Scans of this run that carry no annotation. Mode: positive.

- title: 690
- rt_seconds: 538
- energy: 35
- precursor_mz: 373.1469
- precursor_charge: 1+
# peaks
[211.094]=100,
[355.181]=65,
[203.019]=53,
[123.147]=17,
[193.166]=14,
[325.214]=12,
[277.007]=9,
[327.129]=9,
[253.213]=7,
[364.148]=7,
[278.176]=6,
[329.216]=3,
[201.145]=2,
[305.258]=2,
[313.160]=2,
[337.193]=2,
[343.303]=2,
[328.199]=2,
[307.046]=2,
[181.066]=2,
[185.201]=2,
[356.269]=2,
[237.022]=1,
[248.053]=1,
[311.054]=1,
[136.119]=1,
[350.263]=1

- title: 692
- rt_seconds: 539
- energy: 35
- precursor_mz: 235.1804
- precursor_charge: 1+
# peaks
[86.081]=100

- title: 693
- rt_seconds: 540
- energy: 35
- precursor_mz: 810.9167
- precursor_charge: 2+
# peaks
[736.359]=100,
[680.068]=84,
[736.983]=66,
[788.182]=31,
[1164.555]=25,
[722.609]=23,
[1165.577]=17,
[793.645]=13,
[665.882]=13,
[1065.437]=12,
[1221.560]=12,
[666.506]=10,
[727.788]=8,
[994.416]=7,
[680.933]=6,
[1222.641]=6,
[1066.468]=6,
[801.672]=5,
[792.816]=4,
[308.216]=4,
[456.263]=3,
[995.594]=2,
[671.228]=2,
[538.334]=2,
[728.460]=2,
[439.150]=2,
[1358.676]=2,
[421.309]=2

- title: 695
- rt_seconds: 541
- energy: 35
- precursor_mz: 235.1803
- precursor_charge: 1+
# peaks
[86.072]=100

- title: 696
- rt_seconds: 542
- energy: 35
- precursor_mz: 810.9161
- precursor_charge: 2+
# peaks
[736.360]=100,
[680.079]=84,
[737.026]=74,
[788.115]=28,
[1164.501]=27,
[666.094]=25,
[1165.597]=16,
[722.454]=14,
[793.615]=12,
[1065.491]=11,
[723.090]=11,
[1221.552]=11,
[681.025]=8,
[994.433]=8,
[1222.573]=7,
[728.036]=7,
[801.705]=7,
[1066.488]=6,
[727.369]=5,
[792.807]=5,
[1166.641]=4,
[789.091]=4,
[995.562]=3,
[308.288]=3,
[456.227]=3,
[439.301]=3,
[1358.675]=2,
[538.255]=2

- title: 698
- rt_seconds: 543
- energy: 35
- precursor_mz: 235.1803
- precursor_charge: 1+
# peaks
[86.062]=100

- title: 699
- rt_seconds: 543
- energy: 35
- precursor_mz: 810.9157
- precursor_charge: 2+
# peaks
[736.578]=100,
[680.041]=50,
[788.104]=19,
[1164.494]=17,
[666.070]=14,
[1165.578]=9,
[737.458]=7,
[793.236]=7,
[1221.560]=7,
[722.432]=7,
[1065.455]=7,
[723.099]=6,
[727.701]=5,
[681.053]=4,
[1222.626]=4,
[1066.479]=4,
[794.106]=4,
[994.421]=4,
[1166.562]=2,
[801.970]=2,
[788.989]=2,
[995.469]=2,
[308.200]=2,
[538.258]=2,
[1358.599]=2,
[439.251]=2,
[671.275]=2,
[728.430]=2

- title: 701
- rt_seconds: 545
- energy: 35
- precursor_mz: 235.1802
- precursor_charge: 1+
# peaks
[86.068]=100

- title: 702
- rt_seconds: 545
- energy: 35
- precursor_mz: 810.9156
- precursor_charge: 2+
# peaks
[736.578]=100,
[679.803]=31,
[680.466]=27,
[788.124]=19,
[1164.523]=17,
[722.625]=16,
[666.041]=14,
[1165.548]=9,
[737.451]=8,
[1065.526]=8,
[793.208]=7,
[1221.560]=7,
[727.666]=4,
[994.475]=4,
[801.650]=4,
[1222.574]=4,
[1066.551]=4,
[793.995]=3,
[308.201]=3,
[789.065]=2,
[538.289]=2,
[995.516]=2,
[456.134]=2,
[671.452]=2,
[666.880]=2,
[728.379]=2,
[439.209]=2,
[1166.667]=2

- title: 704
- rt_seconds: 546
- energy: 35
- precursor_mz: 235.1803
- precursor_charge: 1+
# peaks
[86.089]=100

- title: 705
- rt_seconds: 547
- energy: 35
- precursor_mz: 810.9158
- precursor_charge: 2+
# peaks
[736.579]=100,
[680.063]=49,
[1164.527]=18,
[722.616]=13,
[788.568]=10,
[1165.569]=10,
[793.260]=9,
[787.913]=9,
[1065.487]=8,
[665.881]=7,
[737.549]=7,
[1221.575]=7,
[666.540]=5,
[727.720]=4,
[994.485]=4,
[681.067]=4,
[1066.464]=4,
[801.564]=3,
[1222.563]=3,
[728.576]=3,
[308.248]=3,
[794.125]=2,
[1166.612]=2,
[456.202]=2,
[995.525]=2,
[626.414]=2,
[538.258]=1,
[555.360]=1

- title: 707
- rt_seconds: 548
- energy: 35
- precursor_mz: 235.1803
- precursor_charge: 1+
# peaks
[86.062]=100

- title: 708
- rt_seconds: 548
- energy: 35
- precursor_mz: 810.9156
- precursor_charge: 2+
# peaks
[736.362]=100,
[736.998]=72,
[679.823]=48,
[680.451]=40,
[1164.531]=28,
[788.149]=28,
[722.644]=24,
[1165.553]=15,
[665.878]=14,
[793.164]=13,
[1221.533]=12,
[1065.485]=12,
[666.506]=9,
[727.753]=7,
[994.457]=6,
[1066.515]=6,
[1222.589]=6,
[801.750]=5,
[794.017]=5,
[538.320]=4,
[308.271]=3,
[995.520]=3,
[1166.584]=3,
[456.245]=3,
[789.022]=2,
[671.118]=2,
[439.253]=2,
[780.421]=2

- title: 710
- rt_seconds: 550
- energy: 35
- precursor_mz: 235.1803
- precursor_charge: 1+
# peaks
[86.099]=100

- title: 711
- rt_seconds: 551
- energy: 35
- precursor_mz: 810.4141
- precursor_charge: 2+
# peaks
[736.362]=100,
[680.061]=80,
[737.011]=69,
[1164.539]=27,
[788.127]=26,
[666.094]=25,
[722.595]=22,
[1165.564]=15,
[1065.432]=13,
[793.614]=12,
[1221.536]=12,
[727.892]=9,
[680.986]=8,
[994.442]=7,
[1222.573]=7,
[1066.451]=6,
[801.739]=6,
[308.138]=5,
[789.028]=4,
[792.782]=4,
[1166.578]=4,
[456.267]=3,
[538.294]=3,
[439.176]=3,
[723.462]=3,
[995.479]=2,
[421.347]=2,
[1358.689]=2

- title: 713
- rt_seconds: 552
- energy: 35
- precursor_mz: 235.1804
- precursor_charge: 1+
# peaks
[86.063]=100

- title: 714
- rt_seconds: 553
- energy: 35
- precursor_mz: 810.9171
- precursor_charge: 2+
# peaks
[736.386]=100,
[736.993]=68,
[679.889]=49,
[680.511]=37,
[788.096]=32,
[1164.531]=28,
[722.666]=21,
[666.063]=19,
[1165.545]=16,
[1221.590]=13,
[1065.451]=12,
[793.240]=11,
[727.722]=8,
[1222.620]=7,
[994.485]=6,
[1066.492]=6,
[793.916]=5,
[308.177]=4,
[801.622]=4,
[538.321]=3,
[456.215]=3,
[728.527]=3,
[788.985]=3,
[671.098]=3,
[780.386]=2,
[439.197]=2,
[995.391]=2,
[533.452]=2

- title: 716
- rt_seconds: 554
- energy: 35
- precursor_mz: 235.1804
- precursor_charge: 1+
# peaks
[86.077]=100

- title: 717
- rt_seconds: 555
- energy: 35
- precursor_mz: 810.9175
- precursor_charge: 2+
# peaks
[736.568]=100,
[680.046]=54,
[788.099]=19,
[1164.494]=18,
[666.068]=15,
[722.649]=13,
[1165.564]=9,
[1221.558]=8,
[1065.483]=7,
[793.259]=7,
[737.458]=7,
[681.024]=6,
[1066.514]=5,
[1222.584]=4,
[727.617]=4,
[994.429]=4,
[794.060]=3,
[308.206]=3,
[801.379]=3,
[456.184]=2,
[995.442]=2,
[802.060]=2,
[538.210]=2,
[439.237]=2,
[728.379]=2,
[555.300]=2,
[788.989]=2,
[1166.574]=2

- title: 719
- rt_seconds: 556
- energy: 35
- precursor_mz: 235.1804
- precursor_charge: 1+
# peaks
[86.077]=100

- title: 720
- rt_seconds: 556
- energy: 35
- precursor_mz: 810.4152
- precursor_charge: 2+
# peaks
[736.576]=100,
[680.034]=52,
[788.106]=20,
[1164.546]=17,
[1165.587]=11,
[665.825]=10,
[737.475]=9,
[1221.520]=8,
[793.581]=8,
[666.500]=8,
[723.105]=8,
[722.402]=7,
[1065.486]=7,
[680.933]=5,
[1222.598]=5,
[727.675]=5,
[1066.559]=4,
[994.424]=4,
[801.613]=3,
[788.971]=3,
[792.753]=3,
[308.219]=2,
[671.245]=2,
[1166.569]=2,
[456.334]=2,
[728.428]=2,
[538.343]=2,
[995.495]=2

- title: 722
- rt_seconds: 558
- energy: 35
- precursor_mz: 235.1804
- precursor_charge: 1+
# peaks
[86.075]=100

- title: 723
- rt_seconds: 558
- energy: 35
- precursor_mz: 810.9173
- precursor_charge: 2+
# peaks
[736.586]=100,
[680.091]=51,
[1164.531]=18,
[788.082]=16,
[722.620]=14,
[666.083]=14,
[1165.579]=10,
[1065.471]=8,
[1221.571]=8,
[737.466]=8,
[793.170]=7,
[727.678]=5,
[680.962]=4,
[1222.583]=4,
[801.684]=4,
[994.433]=4,
[1066.483]=4,
[794.128]=3,
[308.234]=2,
[789.000]=2,
[671.065]=2,
[995.501]=2,
[728.529]=2,
[456.242]=2,
[538.335]=2,
[780.363]=1,
[439.219]=1,
[723.501]=1

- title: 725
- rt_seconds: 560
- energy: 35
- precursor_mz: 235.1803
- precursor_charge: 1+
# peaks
[86.076]=100

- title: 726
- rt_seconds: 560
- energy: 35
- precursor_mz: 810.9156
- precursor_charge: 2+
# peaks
[736.368]=100,
[680.061]=84,
[737.001]=81,
[788.173]=31,
[1164.546]=26,
[666.160]=26,
[1165.582]=16,
[722.378]=13,
[1065.524]=13,
[723.059]=13,
[793.240]=13,
[1221.582]=11,
[727.815]=9,
[681.027]=7,
[1222.609]=7,
[994.451]=6,
[1066.492]=6,
[794.161]=5,
[801.662]=5,
[308.217]=5,
[789.003]=4,
[538.323]=3,
[1166.563]=3,
[626.359]=3,
[995.504]=3,
[555.352]=2,
[439.199]=2,
[456.264]=2

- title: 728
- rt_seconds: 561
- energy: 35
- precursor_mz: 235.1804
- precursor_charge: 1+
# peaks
[86.056]=100

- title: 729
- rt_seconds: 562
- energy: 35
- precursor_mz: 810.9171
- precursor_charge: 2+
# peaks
[736.379]=100,
[737.003]=75,
[679.828]=52,
[680.497]=32,
[1164.529]=27,
[788.077]=26,
[722.620]=19,
[665.864]=14,
[1165.544]=14,
[666.513]=12,
[1065.474]=12,
[1221.556]=12,
[793.544]=12,
[727.720]=7,
[1222.597]=6,
[994.458]=6,
[1066.525]=6,
[801.719]=6,
[788.995]=6,
[792.792]=5,
[308.279]=4,
[671.182]=3,
[538.181]=3,
[995.489]=3,
[456.276]=3,
[728.483]=2,
[1136.568]=2,
[1166.598]=2

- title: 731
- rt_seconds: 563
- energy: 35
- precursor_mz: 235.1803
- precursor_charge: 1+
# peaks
[86.086]=100

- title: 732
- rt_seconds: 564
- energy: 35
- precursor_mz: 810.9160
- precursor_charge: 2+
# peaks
[736.565]=100,
[680.060]=48,
[1164.549]=16,
[788.119]=15,
[665.866]=9,
[723.016]=9,
[1165.557]=9,
[793.713]=8,
[737.443]=8,
[1065.446]=8,
[1221.581]=7,
[722.333]=7,
[666.488]=6,
[680.992]=6,
[1222.671]=5,
[1066.502]=4,
[792.900]=4,
[727.653]=4,
[801.609]=4,
[994.412]=4,
[1166.614]=2,
[308.208]=2,
[995.424]=2,
[1358.592]=2,
[789.026]=2,
[421.340]=2,
[439.177]=2,
[728.342]=2

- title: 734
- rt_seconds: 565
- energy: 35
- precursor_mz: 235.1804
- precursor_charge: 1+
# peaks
[86.082]=100

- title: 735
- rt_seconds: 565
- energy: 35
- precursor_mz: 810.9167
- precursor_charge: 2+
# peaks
[736.584]=100,
[679.839]=30,
[680.509]=21,
[1164.531]=19,
[722.634]=15,
[666.074]=12,
[787.844]=10,
[1165.575]=9,
[788.564]=9,
[793.200]=8,
[737.463]=8,
[1221.558]=7,
[1065.460]=7,
[727.703]=5,
[994.487]=4,
[1066.503]=4,
[1222.599]=4,
[801.658]=3,
[793.914]=3,
[728.459]=2,
[308.290]=2,
[780.354]=2,
[456.177]=2,
[1166.625]=2,
[538.373]=2,
[995.477]=2,
[439.235]=1,
[1136.593]=1

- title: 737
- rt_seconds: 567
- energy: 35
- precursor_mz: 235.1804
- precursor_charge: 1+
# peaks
[86.082]=100

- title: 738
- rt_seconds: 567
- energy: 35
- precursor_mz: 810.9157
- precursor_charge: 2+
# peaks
[736.580]=100,
[679.792]=30,
[680.540]=27,
[1164.542]=17,
[722.666]=14,
[788.497]=11,
[787.828]=10,
[1165.546]=9,
[665.898]=9,
[666.518]=8,
[1221.600]=8,
[737.408]=7,
[1065.461]=7,
[793.211]=6,
[1222.618]=5,
[727.743]=5,
[801.661]=4,
[994.457]=4,
[1066.448]=4,
[794.136]=3,
[1166.643]=3,
[308.321]=2,
[456.233]=2,
[728.500]=2,
[439.276]=2,
[538.298]=2,
[421.294]=2,
[723.570]=2

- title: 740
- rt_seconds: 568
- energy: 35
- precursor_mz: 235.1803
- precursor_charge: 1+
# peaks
[86.083]=100

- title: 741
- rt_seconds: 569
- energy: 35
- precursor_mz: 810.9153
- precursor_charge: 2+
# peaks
[736.588]=100,
[679.814]=31,
[680.474]=28,
[1164.523]=18,
[787.817]=13,
[788.560]=11,
[1165.577]=10,
[1065.504]=9,
[793.165]=9,
[665.844]=9,
[737.476]=8,
[722.340]=8,
[1221.562]=7,
[727.889]=7,
[723.056]=6,
[666.482]=6,
[1066.500]=4,
[1222.568]=4,
[801.636]=4,
[793.860]=4,
[994.467]=4,
[308.193]=3,
[538.331]=2,
[995.513]=2,
[1166.570]=2,
[671.184]=2,
[439.120]=2,
[456.260]=2

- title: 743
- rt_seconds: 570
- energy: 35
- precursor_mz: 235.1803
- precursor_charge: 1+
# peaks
[86.091]=100

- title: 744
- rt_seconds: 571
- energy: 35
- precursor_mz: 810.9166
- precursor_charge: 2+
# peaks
[736.613]=100,
[680.075]=55,
[788.093]=19,
[1164.478]=17,
[666.096]=14,
[1165.517]=11,
[722.402]=10,
[737.454]=10,
[1065.496]=8,
[793.204]=8,
[1221.575]=8,
[723.141]=6,
[681.024]=5,
[727.741]=4,
[994.479]=4,
[1066.530]=4,
[1222.591]=4,
[801.643]=3,
[794.053]=3,
[735.943]=3,
[538.312]=2,
[1166.546]=2,
[308.275]=2,
[439.282]=2,
[456.224]=2,
[789.040]=2,
[626.413]=2,
[780.220]=2

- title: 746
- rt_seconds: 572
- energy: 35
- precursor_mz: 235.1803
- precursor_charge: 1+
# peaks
[86.046]=100

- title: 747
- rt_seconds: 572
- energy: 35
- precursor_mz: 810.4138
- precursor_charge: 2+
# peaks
[736.569]=100,
[679.832]=37,
[680.502]=20,
[788.126]=19,
[1164.539]=18,
[722.641]=13,
[665.860]=9,
[793.156]=8,
[1065.512]=8,
[1165.543]=8,
[737.457]=8,
[1221.575]=7,
[666.530]=6,
[1222.608]=5,
[994.419]=4,
[727.718]=4,
[1066.531]=4,
[793.945]=3,
[802.036]=3,
[308.251]=2,
[439.181]=2,
[995.486]=2,
[538.321]=2,
[456.227]=2,
[1166.627]=2,
[626.349]=2,
[789.056]=2,
[728.454]=1

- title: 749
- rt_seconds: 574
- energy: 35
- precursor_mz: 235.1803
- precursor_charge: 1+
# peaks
[86.060]=100

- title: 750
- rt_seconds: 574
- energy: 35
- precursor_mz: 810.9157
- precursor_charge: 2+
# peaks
[736.349]=100,
[737.023]=77,
[679.862]=53,
[680.472]=40,
[1164.551]=28,
[666.114]=21,
[788.650]=15,
[1165.573]=15,
[793.201]=15,
[787.917]=15,
[722.385]=13,
[1065.509]=13,
[723.180]=12,
[1221.560]=11,
[727.696]=8,
[1222.573]=8,
[994.456]=7,
[1066.448]=7,
[793.981]=7,
[801.732]=4,
[308.196]=4,
[456.273]=3,
[995.531]=3,
[728.414]=3,
[1166.600]=3,
[439.229]=2,
[1358.592]=2,
[421.207]=2

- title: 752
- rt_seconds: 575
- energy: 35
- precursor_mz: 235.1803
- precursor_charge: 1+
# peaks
[86.076]=100

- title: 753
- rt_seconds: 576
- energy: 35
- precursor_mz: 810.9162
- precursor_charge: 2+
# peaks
[736.577]=100,
[679.857]=34,
[680.497]=23,
[788.136]=18,
[1164.540]=17,
[666.150]=15,
[1165.543]=10,
[1065.455]=8,
[723.116]=8,
[737.470]=8,
[1221.577]=8,
[793.690]=8,
[722.406]=8,
[727.717]=5,
[1222.604]=5,
[1066.472]=4,
[792.849]=4,
[994.493]=4,
[308.227]=3,
[801.675]=3,
[995.513]=2,
[456.304]=2,
[1166.645]=2,
[780.286]=2,
[538.321]=2,
[555.342]=1,
[1358.697]=1,
[439.234]=1

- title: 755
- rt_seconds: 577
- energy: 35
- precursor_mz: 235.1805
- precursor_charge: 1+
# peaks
[86.060]=100,
[217.120]=1

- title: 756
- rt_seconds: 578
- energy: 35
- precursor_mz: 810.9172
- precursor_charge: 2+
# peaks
[736.569]=100,
[679.821]=32,
[680.458]=25,
[788.159]=19,
[1164.542]=16,
[722.670]=15,
[666.068]=14,
[1165.559]=9,
[1065.513]=8,
[793.192]=8,
[1221.561]=7,
[737.509]=7,
[1222.538]=5,
[994.440]=4,
[727.661]=4,
[1066.522]=3,
[308.169]=3,
[801.995]=3,
[794.071]=2,
[788.968]=2,
[780.193]=2,
[538.296]=2,
[671.245]=2,
[801.328]=2,
[1166.488]=2,
[995.522]=2,
[456.217]=2,
[666.890]=1

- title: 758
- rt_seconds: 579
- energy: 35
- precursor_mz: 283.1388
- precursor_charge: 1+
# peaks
[121.091]=100,
[265.220]=31,
[103.088]=22,
[247.210]=11,
[95.061]=6,
[263.108]=5,
[168.209]=4,
[191.124]=3,
[245.087]=3,
[273.727]=3,
[255.313]=3,
[253.123]=3,
[123.077]=2,
[137.055]=2,
[266.320]=2,
[245.976]=2,
[267.153]=2,
[109.104]=2,
[181.187]=2,
[247.994]=2,
[197.021]=2,
[203.117]=2,
[138.162]=2,
[195.160]=1,
[237.219]=1,
[154.170]=1,
[93.017]=1,
[119.083]=1

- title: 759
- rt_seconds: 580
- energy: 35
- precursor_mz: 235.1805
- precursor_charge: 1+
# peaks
[86.087]=100,
[212.059]=4,
[217.085]=3,
[199.136]=2,
[203.035]=2,
[190.110]=2

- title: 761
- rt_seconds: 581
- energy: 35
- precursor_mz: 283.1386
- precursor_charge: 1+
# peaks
[121.121]=100,
[265.234]=75,
[247.164]=35,
[103.072]=23,
[225.074]=16,
[135.127]=12,
[168.178]=8,
[244.955]=8,
[167.159]=8,
[95.059]=8,
[237.166]=7,
[195.128]=7,
[149.179]=6,
[165.214]=6,
[239.126]=5,
[221.182]=5,
[253.123]=5,
[263.057]=5,
[225.935]=5,
[242.066]=5,
[209.079]=5,
[85.118]=5,
[211.158]=5,
[122.992]=5,
[248.108]=4,
[152.048]=4,
[174.866]=4,
[203.141]=3

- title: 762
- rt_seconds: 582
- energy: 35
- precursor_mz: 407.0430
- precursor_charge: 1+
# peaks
[388.988]=100,
[215.089]=56,
[245.106]=22,
[371.062]=19,
[301.091]=14,
[344.991]=6,
[185.144]=5,
[239.041]=3,
[347.118]=2,
[227.042]=2,
[202.963]=2,
[308.094]=1,
[363.136]=1,
[273.168]=1,
[283.159]=1,
[316.854]=1,
[309.121]=1,
[318.864]=1

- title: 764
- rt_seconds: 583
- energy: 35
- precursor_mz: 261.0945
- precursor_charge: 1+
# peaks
[163.153]=100,
[185.100]=53,
[243.193]=17,
[198.896]=11,
[115.984]=7,
[218.088]=5,
[99.118]=4,
[161.087]=4,
[139.108]=2,
[233.275]=2,
[180.835]=2,
[204.981]=2,
[200.953]=2,
[171.153]=1,
[134.986]=1

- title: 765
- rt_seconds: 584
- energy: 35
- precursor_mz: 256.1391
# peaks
[238.917]=100,
[155.089]=28,
[114.113]=7,
[97.123]=4,
[210.044]=2,
[212.140]=1

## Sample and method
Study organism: Eucommia ulmoides
Instrument: LTQ-FT (Thermo Fisher Scientific)
Run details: tissue: leaf; isolate: KDRI2022_SE33_EU0001; organism: Eucommia ulmoides
Project: Eucommia ulmoides leaf metabolite analysis
